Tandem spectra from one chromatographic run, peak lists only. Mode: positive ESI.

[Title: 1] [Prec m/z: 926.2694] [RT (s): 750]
922.0077|1.00
923.0161|0.50
223.0626|0.18
355.0718|0.17
445.1217|0.16
359.0257|0.16
924.0032|0.15
372.1054|0.15
371.0987|0.13
299.0703|0.11
356.0659|0.11
297.0742|0.11
285.0052|0.09
415.0335|0.09
430.0886|0.09
373.0984|0.08
429.0854|0.08
577.1566|0.07
448.1046|0.07
923.0776|0.06
504.1040|0.06
427.1837|0.06
417.0398|0.06
361.0136|0.05
431.0868|0.05
883.9499|0.05
357.0626|0.05
522.2460|0.05

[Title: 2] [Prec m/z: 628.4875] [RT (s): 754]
560.5015|1.00
561.4971|0.32
626.4614|0.10
381.1609|0.10
179.0801|0.08
115.0731|0.08
236.2407|0.07
109.0985|0.07
188.0726|0.06
195.1027|0.06
309.2682|0.06
562.5317|0.05
626.4009|0.05
265.2487|0.05
561.4539|0.05
337.1551|0.05
281.1367|0.05
265.0983|0.05

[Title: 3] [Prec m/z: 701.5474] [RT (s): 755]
184.0729|1.00
337.2699|0.19
339.2842|0.13
135.1169|0.08
146.9821|0.07
181.0902|0.07
124.9965|0.07
340.3058|0.05
288.2715|0.05
260.1361|0.05
180.1094|0.05
335.2125|0.05
563.5432|0.05
525.3372|0.04
151.1461|0.04
139.1093|0.04
699.6172|0.04
336.2178|0.04
266.2527|0.04
517.4303|0.04
561.5090|0.04
300.0554|0.04
433.2898|0.04
164.0053|0.03
181.0505|0.03
698.6309|0.03
123.0797|0.03
193.1604|0.03

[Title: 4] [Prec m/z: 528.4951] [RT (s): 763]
283.2627|1.00
284.2657|0.33
121.0606|0.08
123.0787|0.07
122.1031|0.07
240.2215|0.06
356.3276|0.06
166.0825|0.06
183.0706|0.06
240.1312|0.06
259.1335|0.06
107.0837|0.06
245.1456|0.05
224.0953|0.05
97.0254|0.05
285.2429|0.05
205.1919|0.05
189.1281|0.05
327.1019|0.04

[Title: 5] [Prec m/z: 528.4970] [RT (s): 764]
283.2638|1.00
284.2610|0.20
95.0829|0.14
133.0965|0.10
164.1540|0.09
107.0843|0.08
186.0820|0.07
485.3871|0.07
140.1369|0.07
459.4222|0.06
417.2656|0.06
223.0955|0.06
192.9873|0.06
239.1516|0.05
307.1553|0.05
525.2910|0.05

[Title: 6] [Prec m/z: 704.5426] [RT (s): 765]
184.0724|1.00
322.1619|0.21
286.1441|0.19
434.2845|0.15
704.5430|0.13
304.1486|0.12
350.1573|0.11
190.1248|0.10
245.1156|0.08
435.2957|0.08
335.2228|0.07
462.2827|0.06
463.2864|0.06
185.0711|0.05
276.1607|0.05
592.4307|0.05
226.1208|0.05
313.2739|0.04
124.9965|0.04
266.2892|0.03
340.2846|0.03
305.1616|0.03
339.2927|0.03
323.1714|0.03
184.1292|0.03
339.3157|0.02
273.1367|0.02
322.1265|0.02

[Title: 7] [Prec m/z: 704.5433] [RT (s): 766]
184.0723|1.00
322.1685|0.16
434.2857|0.13
286.1472|0.12
704.5370|0.12
462.2837|0.12
304.1595|0.09
350.1551|0.09
323.1680|0.08
546.4133|0.07
190.1267|0.05
287.1445|0.04
185.0743|0.04
339.2912|0.04
86.0945|0.04
642.4191|0.04
592.4247|0.04
463.2895|0.03
146.9788|0.03
276.1625|0.03
435.2873|0.03
245.1217|0.03
124.9970|0.03
246.1210|0.02
645.4980|0.02
701.5524|0.02
281.1381|0.02
305.1559|0.02

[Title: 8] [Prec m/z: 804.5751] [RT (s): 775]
184.0726|1.00
146.9805|0.24
749.5103|0.23
623.5012|0.21
625.5074|0.15
747.4908|0.13
804.5709|0.07
802.5389|0.06
603.5414|0.06
743.4636|0.06
619.4626|0.06
750.5157|0.06
748.5410|0.04
361.2657|0.04
186.0716|0.04
801.6810|0.04
86.0999|0.04
624.5053|0.04
237.1111|0.04
601.5079|0.04
446.3393|0.03
363.2950|0.03
175.1435|0.03
802.6675|0.03
585.5169|0.03
761.5403|0.03
205.1207|0.03
744.4557|0.03

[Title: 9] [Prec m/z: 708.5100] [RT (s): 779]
184.0732|1.00
663.4482|0.67
551.3264|0.54
607.3826|0.47
495.2630|0.38
664.4578|0.28
552.3330|0.26
608.3975|0.25
553.3284|0.15
705.5517|0.11
123.1316|0.09
706.5853|0.09
383.1607|0.08
439.2056|0.07
665.4495|0.07
162.0841|0.07
554.3341|0.06
323.1975|0.06
237.1059|0.06
255.1275|0.05
440.2230|0.05
611.3799|0.05
595.2591|0.05
351.1865|0.05
654.4445|0.05
125.0143|0.05
462.2957|0.05
666.4492|0.05

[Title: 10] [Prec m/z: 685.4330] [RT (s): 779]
685.4332|1.00
552.3320|0.03
609.4021|0.02
553.3324|0.02
665.4573|0.02
496.2650|0.02
608.3915|0.01
497.2678|0.01
184.0720|0.01
440.2110|0.01
495.2605|0.01
643.4530|0.01
666.4551|0.01
349.2079|0.01
601.5693|0.01
251.1208|0.01
339.2866|0.01
637.4088|0.01
195.0959|0.01
681.5474|0.01
369.3479|0.01
607.5480|0.01

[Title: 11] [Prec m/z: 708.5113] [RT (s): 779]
607.3894|1.00
184.0714|0.79
551.3278|0.72
663.4514|0.61
495.2659|0.45
664.4531|0.33
552.3297|0.28
496.2667|0.20
608.3960|0.18
553.3266|0.17
185.0824|0.11
439.1987|0.11
665.4572|0.09
497.2688|0.07
552.3860|0.06
475.2919|0.04
186.0748|0.04
513.3321|0.04
231.1721|0.04
663.5823|0.04
90.0896|0.04
609.3825|0.03
706.5082|0.03
409.1957|0.03
437.2997|0.03
95.0850|0.03
197.0770|0.03
342.1986|0.03

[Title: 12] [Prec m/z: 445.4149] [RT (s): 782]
445.4160|1.00
443.3361|0.11
426.3121|0.10
97.0643|0.09
181.0814|0.08
165.0847|0.08
205.0167|0.07
139.0732|0.07
123.0866|0.06
195.0964|0.06
123.0361|0.06
219.1821|0.06
149.0519|0.06
349.1580|0.05
287.1555|0.05

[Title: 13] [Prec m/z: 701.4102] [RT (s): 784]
184.0712|1.00
685.4385|0.41
701.4191|0.36
339.2851|0.26
686.4390|0.16
337.2716|0.09
338.2708|0.09
563.5446|0.07
135.1138|0.07
340.2841|0.07
121.1046|0.06
145.1028|0.06
201.1100|0.05
517.4182|0.05
184.8028|0.05
564.5318|0.05
133.0762|0.05
577.5074|0.05
119.0974|0.04
459.2979|0.04
139.1443|0.04
641.4324|0.04
365.2597|0.04
447.3695|0.04
164.0056|0.03
387.2050|0.03
417.4403|0.03
209.1903|0.03

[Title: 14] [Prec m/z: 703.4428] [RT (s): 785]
184.0723|1.00
685.4352|0.32
551.3253|0.24
607.3883|0.22
701.4067|0.19
686.4390|0.18
663.4521|0.14
339.2877|0.13
495.2683|0.10
364.2616|0.07
687.4366|0.07
184.1289|0.05
337.2715|0.05
340.3015|0.05
496.3076|0.04
107.0873|0.04
338.2753|0.04
185.0732|0.04
350.1575|0.04
263.2311|0.04
124.9957|0.04
93.0643|0.03
124.0850|0.03
95.0819|0.03
563.5334|0.03
146.9986|0.03
561.5153|0.03
365.2711|0.03

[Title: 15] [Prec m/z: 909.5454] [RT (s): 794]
283.0184|1.00
909.5414|0.86
184.0727|0.65
629.5505|0.34
907.5333|0.26
630.5512|0.21
906.7319|0.19
284.0211|0.18
627.5330|0.15
650.5261|0.13
631.5631|0.11
341.3037|0.10
649.5237|0.09
907.7273|0.09
286.9882|0.09
305.0082|0.08
854.6885|0.08
628.5331|0.08
628.5739|0.06
247.1710|0.06
774.5389|0.05
124.0903|0.05
771.4905|0.05
301.0269|0.05
683.4968|0.05
906.5229|0.05
283.1519|0.05
192.0908|0.05

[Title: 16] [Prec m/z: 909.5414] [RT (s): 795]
283.0183|1.00
184.0721|0.72
630.5521|0.41
909.5508|0.37
649.5123|0.27
629.5399|0.23
907.5258|0.15
247.1644|0.14
631.5652|0.13
628.5350|0.11
627.5385|0.11
907.7237|0.11
650.5288|0.11
286.9895|0.09
284.0229|0.07
905.7046|0.06
651.5229|0.06
906.7416|0.06
632.5685|0.05
906.5285|0.05
244.1037|0.05
605.5766|0.05
817.1022|0.05
907.6129|0.04
783.5551|0.04
907.7845|0.04
113.1306|0.04
248.1465|0.04

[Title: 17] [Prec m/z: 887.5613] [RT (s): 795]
283.0166|1.00
627.5342|0.69
184.0723|0.57
629.5492|0.46
887.5583|0.23
885.5479|0.22
630.5648|0.17
605.5393|0.16
341.3042|0.15
603.5413|0.13
284.0188|0.12
628.5415|0.12
884.7523|0.11
86.0949|0.10
342.3029|0.09
625.5127|0.07
269.2275|0.07
132.0895|0.07
267.2628|0.07
883.7394|0.06
286.9862|0.06
627.7013|0.06
701.5333|0.06
626.5049|0.06
884.7156|0.05
259.2928|0.05
742.5777|0.05
828.5504|0.05

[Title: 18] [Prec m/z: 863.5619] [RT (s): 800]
605.5518|1.00
603.5333|0.72
184.0753|0.71
604.5349|0.51
602.5234|0.22
606.5533|0.20
337.2769|0.14
607.5506|0.12
185.0786|0.12
361.1590|0.11
341.3002|0.11
601.5184|0.11
267.2869|0.10
229.1583|0.10
299.1492|0.10
599.5074|0.09
679.5651|0.09
146.9823|0.08
293.2708|0.08
208.0146|0.08
517.3016|0.08
485.2851|0.07
430.3120|0.07
840.9675|0.07
861.6897|0.07
498.3234|0.07
120.0774|0.07
135.1073|0.07

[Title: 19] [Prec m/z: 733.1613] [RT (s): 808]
184.0719|1.00
339.2907|0.47
733.1555|0.37
589.5640|0.28
392.2939|0.26
345.1949|0.16
591.5747|0.16
590.5483|0.14
340.2916|0.14
721.1224|0.14
265.2547|0.11
728.9103|0.11
664.1811|0.11
120.0763|0.11
629.3207|0.10
730.5474|0.10
719.7650|0.10
185.0751|0.10
110.0692|0.10
592.5801|0.10
721.4271|0.09
175.1164|0.09
728.1178|0.09
571.5887|0.09
573.9611|0.09
640.3090|0.09
111.1219|0.08
705.8259|0.08

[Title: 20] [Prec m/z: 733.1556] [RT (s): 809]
184.0712|1.00
733.1559|0.62
339.2892|0.50
86.0973|0.24
591.5637|0.22
392.2905|0.16
590.5638|0.16
120.0822|0.15
589.5573|0.13
606.5431|0.13
340.2905|0.12
730.7531|0.12
175.1208|0.11
728.4456|0.11
722.4061|0.10
558.9422|0.10
200.1379|0.10
724.5500|0.09
479.2567|0.09
573.3056|0.09
698.3407|0.09
708.4545|0.09
247.2372|0.09
463.3067|0.09
605.5671|0.09
731.5784|0.09
250.1609|0.09
675.0724|0.09

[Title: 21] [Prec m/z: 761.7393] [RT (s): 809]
184.0730|1.00
129.0993|0.34
577.5171|0.25
120.0799|0.11
138.0527|0.09
470.2923|0.09
293.1160|0.08
203.0633|0.08
274.0905|0.08
185.0898|0.08
579.5311|0.08
166.0854|0.08
508.2536|0.08
229.1167|0.07
185.0669|0.07
204.0826|0.07
207.1129|0.06
124.9986|0.06
186.0729|0.06
169.0910|0.06
356.2182|0.06
716.3323|0.06
754.2417|0.06
758.9617|0.06
502.7712|0.05
586.5980|0.05
241.0965|0.05
612.6746|0.05

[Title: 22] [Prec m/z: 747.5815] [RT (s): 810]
605.5475|1.00
184.0725|0.78
606.5523|0.39
361.2740|0.23
607.5607|0.15
609.5240|0.11
387.2854|0.09
680.3936|0.09
258.1428|0.08
235.0978|0.08
185.0767|0.08
718.9632|0.08
182.0785|0.08
608.5571|0.08
586.7321|0.08
126.0545|0.07
483.3190|0.07
745.7270|0.07
608.3590|0.07
603.0507|0.07
603.5245|0.07
242.1523|0.06
327.1377|0.06
125.0973|0.06
201.0946|0.06
577.5184|0.06
628.9485|0.06
703.5547|0.06

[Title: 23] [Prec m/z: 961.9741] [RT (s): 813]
959.9632|1.00
847.4045|0.10
921.4892|0.09
934.5607|0.09
957.9786|0.08
922.0078|0.08
578.5280|0.08
605.5479|0.08
270.0546|0.07
349.9360|0.07
399.1704|0.07
940.7380|0.07
321.9169|0.07
941.7603|0.07
563.2626|0.06
467.1650|0.06
958.1451|0.06
447.3466|0.06
129.0999|0.06
843.5709|0.06
290.9707|0.06
633.3497|0.06
663.3268|0.06
746.5515|0.06
842.4660|0.06
136.0775|0.06
782.4688|0.06
230.8852|0.06

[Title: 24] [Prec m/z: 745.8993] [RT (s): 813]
605.5511|1.00
184.0715|0.50
136.0729|0.19
606.5515|0.19
722.2206|0.17
717.8021|0.15
638.1168|0.13
711.1361|0.12
233.1564|0.12
383.0697|0.11
166.9673|0.11
682.7954|0.11
606.0401|0.11
621.4466|0.11
719.8802|0.11
603.5450|0.10
742.8007|0.10
189.1327|0.10
719.5602|0.10
564.7256|0.10
695.2541|0.10
704.3474|0.10
103.0513|0.10
310.1488|0.10
725.9927|0.10
299.1352|0.10
345.2435|0.10
660.8705|0.10

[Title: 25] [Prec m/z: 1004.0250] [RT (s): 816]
943.9855|1.00
944.9837|0.21
334.9727|0.09
343.0545|0.08
882.6888|0.08
437.7560|0.08
770.6178|0.08
947.4331|0.08
310.8895|0.08
413.2526|0.08
229.1138|0.07
674.0031|0.07
437.2126|0.07
348.0508|0.07
824.6086|0.06
668.4247|0.06
897.0874|0.06
512.2722|0.06
210.9665|0.06
960.6072|0.06
472.2294|0.06
940.6652|0.06
606.5400|0.06
322.1717|0.06
766.0204|0.05
854.8287|0.05
922.0417|0.05
317.1000|0.05

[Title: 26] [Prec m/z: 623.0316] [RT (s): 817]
623.0253|1.00
540.0064|0.74
455.9873|0.51
122.0612|0.22
331.9590|0.22
415.9800|0.20
413.9704|0.19
507.2746|0.19
591.2868|0.18
248.9866|0.17
340.8618|0.17
402.2191|0.16
558.0195|0.16
252.0104|0.16
212.9910|0.15
391.9722|0.15
110.0754|0.15
186.1399|0.15
492.6837|0.15
129.1046|0.14
484.8558|0.14
393.9699|0.14
213.1565|0.14
475.9907|0.13
235.1171|0.13
594.9108|0.13
272.9411|0.12
498.7313|0.12

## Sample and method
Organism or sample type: Homo sapiens
Acquired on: maXis
Preparation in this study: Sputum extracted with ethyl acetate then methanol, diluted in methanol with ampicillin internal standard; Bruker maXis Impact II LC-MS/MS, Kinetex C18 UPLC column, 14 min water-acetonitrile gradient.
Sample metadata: material: sputum; clinical group: cystic fibrosis; extract: ethyl acetate and methanol; method: Bruker maXis Impact II, C18 reversed-phase LC-MS/MS
Study: Longitudinal CF Sputum Samples
Keywords: Cystic Fibrosis
MassIVE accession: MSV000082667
